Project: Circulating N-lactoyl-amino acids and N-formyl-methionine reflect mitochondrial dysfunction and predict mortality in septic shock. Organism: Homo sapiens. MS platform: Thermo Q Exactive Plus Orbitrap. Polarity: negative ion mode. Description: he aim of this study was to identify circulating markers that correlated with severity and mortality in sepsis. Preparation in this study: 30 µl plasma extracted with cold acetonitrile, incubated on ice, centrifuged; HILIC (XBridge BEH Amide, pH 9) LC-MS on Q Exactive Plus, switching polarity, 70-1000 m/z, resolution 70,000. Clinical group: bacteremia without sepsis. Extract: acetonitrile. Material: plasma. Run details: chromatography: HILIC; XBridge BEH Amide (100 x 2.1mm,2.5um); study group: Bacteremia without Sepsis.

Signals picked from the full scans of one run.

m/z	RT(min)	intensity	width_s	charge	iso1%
476.183	3.87	8.7e4	12	-	-
226.816	3.87	8.5e4	9	-	-
345.165	3.87	8.3e4	10	-	-
324.763	3.87	8.2e4	10	-	-
384.718	3.87	7.5e4	8	-	-
342.734	3.87	6.8e4	8	-	-
175.001	3.87	6.7e4	6	-	-
155.866	3.87	6.2e4	8	-	-
330.754	3.87	6.1e4	8	-	-
166.861	3.87	6.0e4	8	-	-
132.954	3.87	5.8e4	9	-	-
224.819	3.87	5.6e4	6	-	-
259.113	3.87	5.5e4	6	-	-
84.951	3.89	7.2e5	15	-	-
295.121	3.89	1.7e5	5	-	-
294.113	3.89	1.5e5	5	-	-
229.145	3.89	1.3e5	9	-	-
399.166	3.89	1.3e5	5	-	-
191.073	3.89	9.9e4	6	-	-
171.832	3.89	8.2e4	16	-	-
268.054	3.89	5.3e4	6	-	-
344.731	3.89	5.1e4	6	-	-
87.045	3.91	9.5e5	6	-	-
241.145	3.91	5.4e5	5	-	-
251.129	3.91	3.6e5	6	-	-
561.247	3.91	1.9e5	5	-	-
227.129	3.91	7.7e4	5	-	-
611.344	3.91	7.7e4	5	-	-
583.230	3.91	7.2e4	5	-	-
189.077	3.91	5.4e4	14	-	-
231.087	3.91	4.7e4	15	-	-
233.103	3.91	4.2e4	10	-	-
325.081	3.93	2.7e5	9	-	-
119.017	3.93	1.6e5	19	-	-
179.038	3.93	1.0e5	20	-	-
327.078	3.93	9.0e4	8	-	-
106.041	3.93	7.2e4	19	-	-
199.170	3.93	5.5e4	20	-	-
160.062	3.95	3.1e5	6	-	-
197.013	3.95	2.7e5	11	-	-
143.035	3.95	2.6e5	6	-	-
566.334	3.95	1.6e5	5	-	-
184.062	3.95	1.5e5	6	-	-
136.077	3.95	1.2e5	9	-	-
83.050	3.95	1.0e5	4	-	-
215.056	3.95	9.9e4	9	-	-
321.146	3.95	6.8e4	6	-	-
236.057	3.95	6.8e4	8	-	-
170.057	3.95	5.7e4	6	-	-
172.098	3.98	2.5e5	5	-	-
326.089	3.98	1.8e5	4	-	-
140.913	3.98	1.7e5	14	-	-
292.040	3.98	1.4e5	5	-	-
142.910	3.98	1.3e5	14	-	-
461.054	3.98	1.2e5	5	-	-
188.898	3.98	9.4e4	9	-	-
190.895	3.98	6.7e4	9	-	-
132.921	3.98	5.9e4	8	-	-
250.835	3.98	5.5e4	5	-	-
171.139	3.98	4.5e4	16	-	-
134.918	3.98	3.9e4	5	-	-
131.071	4.00	6.6e5	5	-	-
232.976	4.00	4.5e5	6	-	-
323.161	4.00	2.4e5	6	-	-
74.962	4.00	9.6e4	9	-	-
167.932	4.00	8.7e4	9	-	-
321.182	4.00	7.1e4	14	-	-
359.138	4.00	6.5e4	8	-	-
143.021	4.00	4.7e4	11	-	-
156.965	4.00	4.5e4	5	-	-
257.819	4.00	4.4e4	5	-	-
141.011	4.00	3.8e4	9	-	-
209.013	4.02	3.8e5	6	-	-
119.947	4.02	2.2e5	18	-	-
127.001	4.02	9.5e4	14	-	-
181.009	4.02	6.2e4	8	-	-
159.066	4.02	4.7e4	11	-	-
182.032	4.04	2.4e5	14	-	-
243.087	4.04	1.4e5	5	-	-
185.013	4.04	1.1e5	5	-	-
187.072	4.04	9.4e4	5	-	-
121.944	4.04	8.4e4	14	-	-
250.982	4.04	4.2e4	5	-	-
171.066	4.04	4.1e4	9	-	-
539.250	4.06	8.5e5	5	-	-
227.104	4.06	8.4e5	5	-	-
327.652	4.06	5.3e5	5	-	-
271.626	4.06	5.3e5	7	-	-
243.018	4.06	4.9e5	5	-	-
443.156	4.06	4.4e5	7	-	-
239.059	4.06	3.7e5	6	-	-
116.050	4.06	3.6e5	7	-	-
285.086	4.06	3.1e5	7	-	-
308.078	4.06	2.8e5	5	-	-
319.000	4.06	2.7e5	6	-	-
487.113	4.06	2.6e5	5	-	-
225.065	4.06	2.5e5	7	-	-
407.173	4.06	2.2e5	5	-	-
204.080	4.06	1.4e5	5	-	-
371.105	4.06	1.2e5	11	-	-
156.013	4.06	1.0e5	16	-	-
177.077	4.06	8.4e4	5	-	-
132.020	4.06	4.3e4	16	-	-
265.076	4.06	4.2e4	11	-	-
302.110	4.08	6.4e5	5	-	-
92.064	4.08	6.4e5	5	-	-
429.154	4.08	3.6e5	5	-	-
277.015	4.08	2.4e5	8	-	-
320.997	4.08	1.9e5	7	-	-
315.096	4.08	1.8e5	7	-	-
158.003	4.08	1.6e5	18	-	-
353.172	4.08	1.0e5	7	-	-
291.996	4.10	9.0e5	6	-	-
270.975	4.10	8.4e5	6	-	-
147.030	4.10	5.5e5	11	-	-
174.037	4.10	5.3e5	13	-	-
257.035	4.10	5.3e5	7	-	-
88.568	4.10	4.4e5	9	-	-
89.484	4.10	4.2e5	9	-	-
356.070	4.10	3.9e5	6	-	-
273.986	4.10	3.7e5	6	-	-
259.013	4.10	3.4e5	9	-	-
129.019	4.10	3.1e5	8	-	-
92.518	4.10	2.9e5	7	-	-
91.555	4.10	2.7e5	9	-	-
451.137	4.10	2.7e5	8	-	-
220.971	4.10	2.3e5	7	-	-
280.083	4.10	2.2e5	7	-	-
283.118	4.10	2.1e5	6	-	-
203.067	4.10	2.1e5	5	-	-
238.055	4.10	2.0e5	9	-	-
331.033	4.10	1.7e5	7	-	-
291.000	4.10	1.7e5	6	-	-
95.025	4.10	1.6e5	68	-	-
233.012	4.10	1.4e5	7	-	-
148.991	4.10	1.4e5	10	-	-
165.071	4.10	1.4e5	7	-	-
286.022	4.10	1.4e5	7	-	-
360.077	4.12	9.9e5	7	-	-
593.335	4.12	9.7e5	6	1	30
328.140	4.12	9.5e5	5	-	-
171.027	4.12	9.4e5	12	-	-
256.103	4.12	8.1e5	6	-	-
263.092	4.12	8.0e5	6	-	-
206.067	4.12	6.5e5	7	-	-
118.031	4.12	6.1e5	8	-	-
227.032	4.12	5.8e5	5	-	-
207.058	4.12	5.5e5	7	-	-
229.072	4.12	4.6e5	6	-	-
425.147	4.12	4.5e5	5	-	-
277.073	4.12	4.4e5	8	-	-
222.030	4.12	4.1e5	6	-	-
235.045	4.12	4.0e5	10	-	-
428.157	4.12	3.7e5	5	-	-
287.990	4.12	3.3e5	6	-	-
208.935	4.12	3.2e5	13	-	-
165.069	4.12	3.1e5	8	-	-
114.024	4.12	2.9e5	9	-	-
359.080	4.12	2.6e5	7	-	-
174.077	4.12	2.6e5	6	-	-
647.350	4.12	2.4e5	5	-	-
146.061	4.12	1.7e5	7	-	-
220.045	4.12	1.6e5	8	-	-
276.085	4.12	1.5e5	8	-	-
269.979	4.12	1.5e5	5	-	-
283.012	4.12	1.4e5	8	-	-
220.022	4.12	1.4e5	7	-	-
117.034	4.12	1.3e5	12	-	-
135.027	4.12	1.2e5	10	-	-
126.017	4.12	1.2e5	63	-	-
655.298	4.12	9.7e4	15	-	-
468.214	4.12	9.7e4	8	-	-
449.122	4.12	9.4e4	10	-	-
149.993	4.12	9.2e4	8	-	-
71.014	4.14	9.4e5	7	-	-
93.039	4.14	7.3e5	6	-	-
185.076	4.14	6.4e5	6	-	-
603.324	4.14	6.2e5	5	-	-
74.024	4.14	5.7e5	7	-	-
591.319	4.14	5.4e5	8	-	-
246.075	4.14	4.6e5	6	-	-
309.086	4.14	1.9e5	7	-	-
334.043	4.14	1.8e5	7	-	-
115.921	4.14	1.7e5	6	-	-
132.868	4.14	1.6e5	7	-	-
217.012	4.14	9.3e4	8	-	-
328.151	4.16	7.4e5	5	-	-
202.068	4.16	5.8e5	5	-	-
106.050	4.16	5.5e5	5	-	-
117.056	4.16	5.3e5	9	-	-
627.375	4.16	5.2e5	7	1	36
279.099	4.16	4.3e5	5	-	-
364.128	4.16	4.2e5	3	-	-
205.078	4.16	3.6e5	3	-	-
391.028	4.16	3.5e5	5	-	-
160.040	4.16	2.4e5	7	-	-
205.072	4.16	2.3e5	15	-	-
551.247	4.16	2.2e5	3	-	-
204.030	4.16	2.1e5	7	-	-
144.045	4.16	1.6e5	8	-	-
